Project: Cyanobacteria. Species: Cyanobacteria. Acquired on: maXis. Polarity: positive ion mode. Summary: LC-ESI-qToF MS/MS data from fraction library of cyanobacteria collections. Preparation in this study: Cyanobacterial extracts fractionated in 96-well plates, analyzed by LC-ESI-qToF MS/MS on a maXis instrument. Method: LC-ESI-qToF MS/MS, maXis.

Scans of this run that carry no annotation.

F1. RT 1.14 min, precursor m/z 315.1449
133.962   266
134.960   229
136.122   205
136.973   191
137.003   210
140.965   191
146.007   509
162.971   201
163.000   210
168.996   187
173.069   191
176.973   401
178.948   205
179.148   289
195.988   261
200.866   243
212.958   238
235.132   527
235.944   196
235.992   233
236.905   201
237.083   201
237.110   210
237.148   355
239.085   187
240.990   518
243.207   215
251.199   341
255.171   238
256.959   261
272.027   191
273.924   294
276.077   285
313.132   210
313.210   999
313.311   187

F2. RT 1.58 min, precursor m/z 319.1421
96.090   116
119.121   100
145.980   142
146.960   146
149.964   112
162.975   692
163.980   116
164.936   114
164.971   95
167.979   91
180.984   156
181.993   86
182.979   84
188.131   100
191.193   135
195.020   128
198.993   151
209.159   118
216.964   84
237.886   95
239.969   114
240.046   102
240.988   999
241.991   91
242.996   114
256.957   128
258.967   93
259.010   191
275.999   114
276.164   95
294.839   112
299.092   114
299.119   123
316.291   137
317.121   109
317.213   281

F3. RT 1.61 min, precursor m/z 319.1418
114.974   115
131.096   76
146.006   111
159.078   82
160.134   131
162.974   555
164.972   98
173.142   82
176.013   84
177.005   109
180.983   193
181.984   90
205.124   100
209.151   88
226.190   78
240.989   999
241.999   119
242.977   127
252.072   94
257.969   70
257.992   107
259.002   277
259.977   92
260.989   96
261.986   117
267.930   82
271.177   100
275.936   76
280.874   76
281.190   80
303.156   82
316.232   137
317.017   82
317.213   269

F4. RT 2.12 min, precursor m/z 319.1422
139.035   247
158.963   184
161.904   252
162.976   999
165.161   166
174.901   157
180.985   306
181.084   184
188.127   184
197.980   180
198.996   193
201.970   157
203.940   274
215.062   198
219.173   166
224.881   184
226.963   243
237.190   306
238.986   229
240.169   193
240.988   778
242.988   184
245.936   171
255.225   189
256.967   207
257.976   225
258.008   166
259.006   382
260.966   175
261.890   256
275.989   193
291.901   256
296.132   225
305.909   247
317.158   198
317.221   441

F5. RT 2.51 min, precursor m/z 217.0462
97.995   408
100.884   408
115.078   377
116.008   601
118.885   448
126.972   296
129.979   428
131.978   561
132.903   438
134.957   734
136.851   367
137.053   459
140.913   561
142.003   397
158.112   561
158.917   500
163.151   448
175.121   377
176.004   357
177.950   520
178.112   571
178.948   561
181.075   561
186.940   500
188.057   479
196.954   958
203.985   367
209.193   357
214.986   489
215.070   387
215.091   999
215.148   397

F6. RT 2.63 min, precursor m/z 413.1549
129.052   424
183.027   495
198.116   345
227.123   353
239.989   309
254.065   442
266.979   318
276.905   380
283.155   309
293.978   318
295.044   336
301.141   999
311.963   362
332.216   398
333.265   362
334.062   531
335.154   407
336.258   327
338.246   513
346.371   336
352.288   893
353.283   380
355.039   345
368.142   513
375.938   371
388.225   513
410.274   389
411.347   274

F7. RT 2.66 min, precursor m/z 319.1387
100.082   197
121.067   239
127.909   193
142.129   181
159.080   155
160.990   223
162.973   999
167.004   264
167.146   176
169.029   214
173.102   176
176.055   189
176.972   168
179.968   214
180.986   256
186.100   181
188.126   193
195.058   164
196.958   193
225.122   189
233.118   160
236.017   193
239.092   244
240.091   231
240.990   928
242.986   306
258.947   185
259.005   181
261.136   244
280.963   239
281.066   172
282.088   210
283.125   189
289.983   164
316.230   206
317.210   349

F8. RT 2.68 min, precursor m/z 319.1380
95.089   433
107.086   316
110.978   358
140.992   308
162.975   999
165.980   341
172.020   366
177.006   316
178.947   325
180.985   691
183.067   425
199.148   333
205.060   425
207.140   433
211.102   333
240.990   858
241.997   350
242.986   666
256.959   425
258.007   358
258.995   866
273.103   341
273.153   358
276.048   375
282.178   375
287.157   433
292.050   466
300.203   341
301.218   450
312.765   350
314.813   391
315.229   341
317.098   366
317.148   400
317.212   524
317.259   416

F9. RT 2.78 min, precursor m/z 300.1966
77.050   259
95.086   248
133.103   287
140.145   999
147.080   265
147.113   254
151.145   254
160.965   248
162.972   695
177.091   254
180.985   425
194.975   270
208.175   243
209.163   331
215.175   243
216.105   281
218.204   381
219.131   243
222.122   281
222.939   254
223.136   414
223.944   287
225.050   303
229.056   248
231.145   259
233.191   309
240.990   601
242.006   442
250.988   276
251.196   259
252.204   541
264.187   292
275.238   375
280.238   309
298.138   276
298.307   337

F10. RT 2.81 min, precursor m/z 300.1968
107.087   438
121.101   384
138.059   476
140.073   669
140.143   861
141.143   361
146.998   584
150.107   384
162.974   999
169.164   446
171.125   423
178.966   453
180.987   530
201.026   392
201.161   430
205.054   384
207.063   354
217.162   446
220.114   361
220.935   576
223.135   400
239.003   361
239.118   430
239.237   607
240.990   384
247.104   384
247.977   384
254.976   415
257.245   684
263.153   392
270.974   369
275.880   392
277.031   469
283.146   361
283.178   515
300.199   476

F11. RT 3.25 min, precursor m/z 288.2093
98.979   827
101.001   702
109.105   734
118.100   749
120.102   687
121.099   718
132.080   687
135.116   749
143.994   624
144.107   874
144.984   765
145.117   859
162.009   796
168.085   827
179.085   796
183.068   656
188.081   999
195.068   640
201.087   968
201.121   624
203.112   687
203.143   656
207.113   702
211.984   796
214.877   640
216.124   718
229.075   749
245.164   640
246.106   656
249.049   718
249.156   936
256.089   640
260.110   687
269.207   656
271.176   624
281.119   671

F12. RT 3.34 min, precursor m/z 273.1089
105.069   238
118.078   233
119.084   233
131.085   259
133.068   275
135.084   248
138.121   233
141.117   270
143.088   275
151.105   270
152.947   602
155.059   238
158.091   238
159.084   243
171.114   254
172.027   254
176.112   270
179.108   233
188.092   333
193.119   259
208.105   317
209.077   307
210.096   243
213.168   423
214.169   264
230.107   275
231.178   999
232.173   285
235.206   248
244.112   243
248.020   291
248.912   312
252.067   343
257.070   243
271.129   280
271.181   846

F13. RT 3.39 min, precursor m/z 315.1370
65.043   456
109.065   353
120.991   388
123.119   396
137.983   430
140.140   482
143.089   388
144.099   474
155.069   362
158.964   715
159.978   396
176.120   396
186.928   474
189.015   422
191.023   448
197.122   353
207.119   370
209.123   344
213.127   336
229.959   388
230.965   560
231.141   344
235.078   405
235.128   999
235.179   456
237.943   439
249.115   344
256.066   370
257.016   362
294.975   422
299.162   586
312.718   439
313.142   594
313.181   542
313.208   896
313.335   388

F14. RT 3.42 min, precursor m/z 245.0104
107.091   350
111.044   428
121.105   272
127.081   266
137.061   234
137.094   246
140.149   286
145.099   357
151.112   357
162.036   298
162.128   240
162.975   966
164.968   272
165.090   337
165.126   272
166.107   240
169.116   234
171.109   234
173.096   253
175.104   279
180.079   350
180.988   286
182.983   298
183.075   305
185.132   272
187.113   311
189.092   240
189.139   286
203.106   999
204.110   344
211.083   253
216.098   318
229.124   383
229.203   286
230.116   260
231.135   305

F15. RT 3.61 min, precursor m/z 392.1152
95.047   218
97.009   205
107.052   166
109.067   156
120.080   136
137.042   401
138.043   245
139.044   245
149.023   999
151.927   138
161.098   806
166.068   277
167.038   425
168.077   166
180.079   178
181.087   138
193.068   225
195.112   213
232.105   200
250.127   156
259.940   151
260.136   138
261.135   195
303.108   161
306.138   180
315.197   166
324.055   173
342.185   183
343.188   138
355.181   166
357.209   232
371.828   146
374.215   720
375.213   262
389.241   193
390.266   215

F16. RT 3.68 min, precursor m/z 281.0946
105.075   48
109.026   45
121.064   335
121.106   44
149.027   63
149.095   73
166.098   60
177.167   59
178.103   40
178.169   42
180.081   44
181.080   39
195.102   104
201.165   45
201.971   46
203.103   98
205.153   74
207.047   40
207.100   999
208.103   120
208.157   39
210.163   48
211.055   52
212.880   47
224.166   39
235.132   313
236.138   59
236.172   62
239.159   55
247.172   77
261.096   44
263.161   146
264.169   52
266.185   43
279.123   52
279.195   72

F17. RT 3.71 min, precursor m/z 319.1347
120.091   110
131.083   112
133.061   116
139.112   108
143.083   123
145.098   110
149.093   108
155.108   116
162.973   108
172.988   103
180.980   164
183.122   101
190.172   99
194.110   110
205.162   110
211.067   153
214.917   110
221.156   151
223.086   105
239.163   999
240.093   108
240.165   217
240.994   129
251.201   133
258.114   108
259.103   123
269.193   103
270.125   118
280.185   103
285.228   133
290.196   105
303.236   144
317.136   205
317.174   144
317.212   301
319.133   207

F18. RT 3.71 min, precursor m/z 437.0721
92.062   784
120.091   493
122.038   544
139.006   594
145.101   468
150.985   544
153.018   607
153.082   468
156.096   557
213.072   519
219.100   480
224.950   480
228.053   493
249.083   455
251.091   506
272.892   632
283.154   442
284.129   569
297.134   455
299.940   493
301.179   493
337.108   594
340.074   607
357.206   506
358.214   632
369.231   442
379.011   746
379.266   670
393.129   999
397.267   557
400.251   607
403.230   557
415.169   455
427.903   468
434.278   417
435.233   442

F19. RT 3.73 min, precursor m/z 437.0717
111.117   679
115.053   654
137.059   628
141.090   641
149.062   589
155.051   705
167.041   628
192.078   807
196.103   705
211.064   589
212.074   718
213.092   628
219.074   654
221.087   641
226.948   589
229.073   564
229.112   576
239.092   589
247.088   986
255.061   756
263.100   564
273.132   628
282.909   679
284.062   654
291.155   628
323.003   602
342.695   576
344.274   641
354.203   576
357.157   576
375.293   576
385.230   628
393.126   999
394.112   589
434.281   730
435.230   820

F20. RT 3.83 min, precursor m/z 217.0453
61.936   577
77.900   591
97.989   647
101.995   675
107.048   619
111.119   535
129.130   535
132.992   577
148.952   661
151.112   562
152.964   521
152.986   492
155.001   690
158.128   690
159.118   661
159.943   675
161.129   464
163.112   577
167.147   577
174.131   577
176.011   577
176.928   605
177.933   633
178.944   436
179.990   760
185.096   577
186.952   900
187.099   675
199.155   774
214.046   591
214.250   690
215.090   562
215.123   661
215.177   619
215.254   999

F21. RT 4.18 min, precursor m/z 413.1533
125.016   381
133.065   533
134.067   485
142.089   400
162.994   447
166.093   447
173.126   381
179.099   409
183.062   400
197.162   381
199.955   447
229.071   447
229.123   495
245.119   467
250.129   419
251.064   438
269.165   381
292.064   447
301.146   428
313.096   409
315.714   390
325.179   400
327.040   657
327.191   438
330.178   504
338.016   609
340.153   390
349.114   495
352.233   590
352.281   999
353.051   761
354.163   590
369.045   543
369.075   400
410.156   409
411.290   495

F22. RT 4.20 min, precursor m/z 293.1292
113.062   113
123.121   128
127.100   158
135.129   198
140.110   235
149.024   110
152.115   123
160.133   999
169.101   120
170.104   128
173.128   113
175.111   115
176.010   118
181.099   110
187.158   113
193.053   125
193.087   133
195.136   150
199.112   113
201.048   123
207.102   533
210.103   118
215.137   110
219.172   113
226.956   138
233.040   113
247.129   130
253.130   133
260.207   120
263.159   110
273.188   178
273.215   335
275.200   183
291.129   138
291.156   193
291.197   158

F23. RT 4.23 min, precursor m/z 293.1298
113.084   192
131.059   291
131.093   296
134.101   206
135.117   211
138.101   206
145.107   253
149.023   549
149.136   197
150.024   230
160.133   948
161.140   211
165.050   206
171.117   267
172.937   206
180.192   249
191.000   225
207.101   436
249.144   202
249.181   192
249.993   192
255.175   352
259.050   211
262.050   230
273.182   216
273.216   380
274.078   281
274.223   235
275.174   206
275.201   516
276.968   338
277.216   216
291.123   202
291.157   225
291.194   999
291.265   249

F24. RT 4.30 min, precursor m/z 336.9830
121.065   377
133.952   550
135.129   632
136.086   489
148.122   601
159.088   398
171.082   571
173.137   428
179.113   428
191.022   540
203.065   418
216.852   377
227.064   744
230.058   398
240.996   408
252.106   601
255.158   387
258.308   489
258.871   489
259.166   530
259.284   642
271.213   438
273.065   408
275.160   520
277.028   459
277.139   387
279.098   398
281.117   469
288.238   398
299.194   550
302.228   469
311.792   438
317.219   459
329.070   438
335.185   428
335.221   999

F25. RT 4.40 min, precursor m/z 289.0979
91.055   354
95.090   539
99.044   469
116.107   478
125.092   362
131.091   407
132.093   389
133.101   451
134.979   416
136.984   504
144.105   937
148.120   460
151.048   416
151.118   362
174.073   610
177.169   424
203.139   416
211.149   716
211.986   362
215.135   362
217.201   478
219.170   371
227.094   362
229.075   389
229.117   371
230.970   469
231.137   628
238.095   592
253.191   495
271.210   380
273.190   504
273.218   999
274.227   416
275.206   424
287.154   566
287.323   362

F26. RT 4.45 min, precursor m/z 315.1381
104.061   517
121.127   632
131.000   505
135.076   482
151.974   505
153.003   609
197.155   459
217.198   586
219.212   551
229.120   471
230.073   654
232.030   563
234.157   597
235.108   586
235.136   471
236.945   528
239.156   758
245.110   540
247.096   586
254.203   517
258.286   505
260.141   505
261.910   517
263.183   563
263.254   620
271.139   746
274.966   494
277.052   528
279.128   609
297.189   586
299.068   574
299.234   528
309.166   586
312.173   471
313.182   999
313.211   781

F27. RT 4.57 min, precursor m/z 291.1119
57.955   217
98.096   230
115.054   156
115.073   265
133.102   191
140.108   161
144.103   252
147.115   156
149.028   182
149.096   217
158.022   191
159.114   174
160.135   634
175.144   213
192.043   204
201.163   191
216.982   165
220.934   374
229.010   208
229.122   161
232.851   182
234.155   161
235.048   178
245.233   174
248.973   222
253.164   174
253.220   165
258.163   187
263.133   248
270.875   174
272.104   195
273.222   999
274.226   208
275.200   187
289.126   334
289.188   343

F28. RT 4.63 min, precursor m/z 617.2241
116.993   54
131.049   78
159.006   68
159.039   85
175.115   69
187.074   101
201.131   60
203.061   99
207.061   63
217.052   56
227.098   54
230.122   66
234.045   66
234.121   57
235.138   77
239.092   57
245.110   108
257.113   67
279.077   57
279.127   62
285.140   63
309.202   78
311.147   60
313.172   84
314.170   94
319.187   54
325.159   60
331.184   999
332.186   319
347.260   61
349.191   63
354.214   72
385.168   58
511.044   58
614.323   56
615.348   84

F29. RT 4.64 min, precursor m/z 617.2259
116.989   80
131.002   39
145.026   73
146.030   41
147.004   46
155.039   40
159.042   77
163.071   45
173.060   42
187.080   49
192.141   39
201.072   39
215.103   82
216.108   81
217.118   39
219.100   40
230.086   57
232.094   45
233.111   44
239.058   47
245.113   113
251.126   47
257.116   219
257.155   50
261.101   60
309.206   107
313.176   87
319.228   54
331.185   999
332.190   129
336.119   42
367.165   43
403.270   45
440.207   44
496.276   47
615.337   56

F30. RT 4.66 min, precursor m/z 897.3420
209.089   111
227.098   132
239.095   682
240.095   89
251.095   69
253.108   78
255.087   90
257.107   857
258.113   165
275.115   465
289.134   96
307.158   645
308.161   170
313.173   93
325.168   750
326.171   136
327.178   73
331.183   133
341.163   75
343.179   423
344.180   171
385.225   78
399.248   70
427.236   135
439.235   323
440.237   95
507.299   295
508.303   175
529.305   83
575.356   177
577.350   85
611.382   999
612.388   469
613.383   178
616.380   85
617.392   77

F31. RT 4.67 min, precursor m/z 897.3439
209.087   46
221.084   72
233.114   54
239.095   572
240.099   148
255.086   55
257.106   580
258.109   84
269.104   84
271.122   51
275.117   349
276.123   61
289.131   63
307.158   817
308.162   152
325.168   824
326.172   129
329.171   65
331.186   127
343.181   237
344.178   100
427.236   49
439.233   237
440.242   51
507.299   415
508.306   103
575.362   97
576.370   58
593.370   112
597.340   57
611.382   999
612.385   351
613.384   155
614.410   72
615.353   56
617.396   66

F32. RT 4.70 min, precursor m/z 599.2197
183.137   26
194.126   25
195.130   22
207.099   26
223.132   23
235.133   246
236.135   130
237.136   26
252.142   21
291.188   31
309.205   999
310.206   790
311.161   24
311.210   121
312.210   29
313.176   237
314.177   29

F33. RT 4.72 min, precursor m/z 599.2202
121.065   26
235.130   198
236.133   92
291.193   42
309.204   999
310.207   590
311.208   92
313.176   126
314.184   62

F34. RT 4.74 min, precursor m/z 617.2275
103.987   48
116.992   29
131.008   28
139.077   23
159.037   41
167.997   20
173.055   50
187.071   35
188.074   37
216.110   31
217.083   24
231.097   32
235.050   35
235.130   26
245.112   93
257.112   165
258.116   54
265.061   24
279.108   20
309.204   22
313.175   149
314.177   27
331.130   29
331.186   999
332.190   196
333.191   42

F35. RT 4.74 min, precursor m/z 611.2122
168.048   73
209.084   92
211.142   82
214.087   74
221.086   108
229.074   95
239.095   711
240.101   106
245.106   122
251.094   146
255.088   106
257.106   826
258.109   132
271.126   96
275.117   527
276.120   137
285.104   88
307.159   775
307.221   76
308.159   256
323.187   106
325.169   999
326.168   156
340.129   121
341.160   156
343.181   640
344.180   151
379.192   77
411.209   77
428.235   82
439.238   116
440.233   130
479.269   107
507.296   166
508.294   89
575.363   83

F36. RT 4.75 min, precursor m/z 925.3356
131.048   39
143.982   53
156.985   47
215.101   80
217.084   40
217.127   42
245.112   110
246.118   47
247.058   41
257.111   149
275.115   37
277.049   38
292.205   49
313.174   433
314.176   69
325.168   66
331.187   270
333.190   60
347.165   48
353.165   108
354.167   184
361.010   37
402.207   38
462.226   57
474.220   39
524.264   38
533.301   43
605.379   41
635.380   43
637.375   45
639.380   999
640.388   530
641.385   127
789.992   40
922.008   305
923.012   84

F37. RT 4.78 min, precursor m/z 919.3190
163.071   138
171.001   135
185.010   230
200.999   147
203.097   138
205.059   135
257.113   345
258.114   138
261.118   138
266.087   138
309.114   147
313.172   202
327.121   265
331.183   233
333.101   190
347.155   236
365.160   173
433.130   153
433.195   369
445.200   158
461.218   360
462.222   147
473.225   248
477.201   187
501.245   288
527.255   164
529.278   297
530.275   138
548.291   141
565.305   135
569.284   173
633.365   999
634.365   400
635.368   141
639.377   253
789.987   173

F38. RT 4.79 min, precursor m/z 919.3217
140.986   114
227.056   116
233.123   116
239.064   121
245.114   218
257.115   123
258.117   132
261.076   134
279.088   188
279.133   151
295.094   125
313.176   357
325.138   167
325.168   176
344.222   225
347.157   413
353.163   174
403.905   141
431.171   118
433.184   167
445.189   179
459.200   169
461.213   334
502.243   160
529.286   137
530.285   188
547.289   225
547.339   192
553.310   146
597.344   246
615.360   195
633.364   999
634.368   294
635.380   158
639.380   306
789.974   162

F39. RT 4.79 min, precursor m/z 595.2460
149.093   22
235.131   291
236.135   37
291.194   22
309.205   999
310.208   188

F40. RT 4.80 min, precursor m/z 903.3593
118.005   30
187.073   36
188.078   80
211.064   48
217.082   44
230.082   36
239.098   38
245.112   178
257.112   384
261.101   50
263.121   37
275.116   72
307.153   78
308.163   38
311.153   30
313.176   140
314.179   65
325.171   67
326.169   43
329.159   31
331.185   999
332.190   254
333.205   28
343.178   27
344.192   40
411.201   33
480.275   47
513.297   31
576.367   35
612.381   72
613.387   57
614.385   32
617.400   536
618.402   275
619.403   39
620.411   36
